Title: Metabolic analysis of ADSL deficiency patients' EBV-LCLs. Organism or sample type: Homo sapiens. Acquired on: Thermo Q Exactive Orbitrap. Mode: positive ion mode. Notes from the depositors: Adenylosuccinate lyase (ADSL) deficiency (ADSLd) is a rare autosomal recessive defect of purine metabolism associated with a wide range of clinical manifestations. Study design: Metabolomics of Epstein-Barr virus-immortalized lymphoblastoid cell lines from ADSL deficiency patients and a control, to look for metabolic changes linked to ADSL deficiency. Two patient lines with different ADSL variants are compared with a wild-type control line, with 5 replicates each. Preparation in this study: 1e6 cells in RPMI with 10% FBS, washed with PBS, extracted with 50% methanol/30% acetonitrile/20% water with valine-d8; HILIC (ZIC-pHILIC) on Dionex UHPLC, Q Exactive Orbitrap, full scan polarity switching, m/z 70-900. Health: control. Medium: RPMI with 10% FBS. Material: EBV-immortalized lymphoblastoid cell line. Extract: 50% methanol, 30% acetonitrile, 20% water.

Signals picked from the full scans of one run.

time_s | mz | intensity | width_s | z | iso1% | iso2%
1082 | 213.109 | 1.5e5 | 8 | - | - | -
1082 | 296.052 | 1.4e5 | 14 | - | - | -
1082 | 253.059 | 1.4e5 | 18 | - | - | -
1082 | 296.910 | 1.1e5 | 7 | - | - | -
1082 | 254.932 | 9.9e4 | 13 | - | - | -
1082 | 302.905 | 9.5e4 | 11 | - | - | -
1082 | 168.970 | 9.5e4 | 13 | - | - | -
1082 | 168.925 | 8.9e4 | 15 | - | - | -
1082 | 352.984 | 8.7e4 | 19 | - | - | -
1083 | 268.893 | 4.7e5 | 23 | - | - | -
1083 | 186.957 | 3.7e5 | 13 | - | - | -
1083 | 128.936 | 2.3e5 | 10 | - | - | -
1083 | 256.059 | 2.2e5 | 21 | - | - | -
1083 | 274.895 | 1.6e5 | 11 | - | - | -
1083 | 204.923 | 1.4e5 | 15 | - | - | -
1083 | 252.025 | 1.4e5 | 13 | - | - | -
1083 | 253.962 | 1.3e5 | 14 | - | - | -
1083 | 873.804 | 1.3e5 | 6 | - | - | -
1083 | 705.839 | 1.3e5 | 6 | - | - | -
1083 | 243.120 | 1.0e5 | 32 | - | - | -
1083 | 895.785 | 9.3e4 | 9 | - | - | -
1083 | 248.931 | 8.3e4 | 15 | - | - | -
1083 | 271.152 | 8.2e4 | 12 | - | - | -
1084 | 694.847 | 1.2e6 | 13 | 1 | 10 | 4
1084 | 358.893 | 1.1e6 | 13 | - | - | -
1084 | 209.973 | 5.9e5 | 16 | - | - | -
1084 | 738.812 | 5.2e5 | 10 | - | - | -
1084 | 147.998 | 5.1e5 | 20 | - | - | -
1084 | 234.908 | 2.2e5 | 14 | - | - | -
1084 | 592.802 | 1.9e5 | 10 | - | - | -
1084 | 842.802 | 1.4e5 | 11 | - | - | -
1084 | 199.094 | 1.3e5 | 10 | - | - | -
1084 | 831.811 | 1.1e5 | 11 | - | - | -
1084 | 853.794 | 9.9e4 | 14 | - | - | -
1086 | 654.829 | 1.0e6 | 13 | 1 | 14 | -
1086 | 169.980 | 9.2e5 | 16 | - | - | -
1086 | 508.847 | 9.1e5 | 13 | - | - | -
1086 | 800.812 | 8.4e5 | 11 | 1 | 13 | 4
1086 | 212.033 | 8.0e5 | 18 | 1 | 5 | -
1086 | 552.811 | 7.5e5 | 11 | - | - | -
1086 | 778.830 | 7.0e5 | 13 | 1 | 17 | 5
1086 | 592.829 | 6.4e5 | 11 | - | - | -
1086 | 530.829 | 5.1e5 | 10 | - | - | -
1086 | 614.811 | 5.0e5 | 10 | - | - | -
1086 | 676.811 | 4.9e5 | 13 | - | - | -
1086 | 884.794 | 4.8e5 | 11 | 1 | 15 | -
1086 | 420.867 | 3.9e5 | 13 | - | - | -
1086 | 104.008 | 3.8e5 | 19 | - | - | -
1086 | 636.793 | 3.5e5 | 13 | - | - | -
1086 | 862.812 | 3.2e5 | 10 | - | - | -
1086 | 698.793 | 2.9e5 | 11 | - | - | -
1086 | 822.794 | 2.9e5 | 13 | - | - | -
1086 | 658.774 | 2.6e5 | 9 | - | - | -
1086 | 674.838 | 2.5e5 | 6 | - | - | -
1086 | 226.904 | 2.4e5 | 18 | - | - | -
1086 | 166.975 | 2.3e5 | 18 | - | - | -
1086 | 398.885 | 2.2e5 | 14 | - | - | -
1086 | 242.914 | 1.8e5 | 11 | - | - | -
1086 | 758.820 | 1.7e5 | 6 | - | - | -
1086 | 769.811 | 1.6e5 | 10 | - | - | -
1086 | 229.141 | 1.6e5 | 28 | - | - | -
1086 | 811.803 | 1.6e5 | 8 | - | - | -
1086 | 685.829 | 1.5e5 | 8 | - | - | -
1086 | 782.774 | 1.4e5 | 10 | - | - | -
1086 | 720.774 | 1.3e5 | 11 | - | - | -
1086 | 414.850 | 1.3e5 | 10 | - | - | -
1086 | 804.756 | 1.2e5 | 10 | - | - | -
1086 | 484.895 | 1.1e5 | 16 | - | - | -
1087 | 442.901 | 1.2e6 | 13 | 1 | 4 | -
1087 | 314.903 | 8.9e5 | 15 | - | - | -
1087 | 486.838 | 7.9e5 | 13 | - | - | -
1087 | 185.115 | 3.5e5 | 19 | - | - | -
1087 | 308.886 | 3.3e5 | 19 | - | - | -
1087 | 354.895 | 2.7e5 | 13 | - | - | -
1087 | 102.974 | 2.5e5 | 13 | - | - | -
1087 | 727.821 | 1.8e5 | 6 | - | - | -
1087 | 374.857 | 1.7e5 | 16 | - | - | -
1087 | 747.829 | 1.7e5 | 9 | - | - | -
1087 | 171.099 | 1.4e5 | 18 | - | - | -
1087 | 261.131 | 1.4e5 | 20 | - | - | -
1087 | 643.838 | 1.1e5 | 6 | - | - | -
1087 | 168.967 | 1.1e5 | 10 | - | - | -
1087 | 206.943 | 1.0e5 | 20 | - | - | -
1088 | 239.089 | 4.6e5 | 27 | - | - | -
1088 | 157.084 | 3.0e5 | 20 | - | - | -
1088 | 170.950 | 3.0e5 | 14 | - | - | -
1088 | 168.940 | 2.5e5 | 14 | - | - | -
1088 | 227.125 | 1.8e5 | 16 | - | - | -
1088 | 226.937 | 1.6e5 | 20 | - | - | -
1088 | 142.967 | 1.5e5 | 9 | - | - | -
1088 | 120.972 | 1.3e5 | 11 | - | - | -
1088 | 393.209 | 1.2e5 | 13 | - | - | -
1088 | 190.954 | 1.2e5 | 16 | - | - | -
1089 | 128.992 | 3.1e5 | 8 | - | - | -
1089 | 648.821 | 2.6e5 | 11 | - | - | -
1089 | 128.995 | 2.4e5 | 13 | - | - | -
1089 | 128.942 | 2.3e5 | 11 | - | - | -
1089 | 168.953 | 2.3e5 | 18 | - | - | -
1089 | 732.803 | 2.2e5 | 9 | - | - | -
1089 | 292.908 | 1.6e5 | 20 | - | - | -
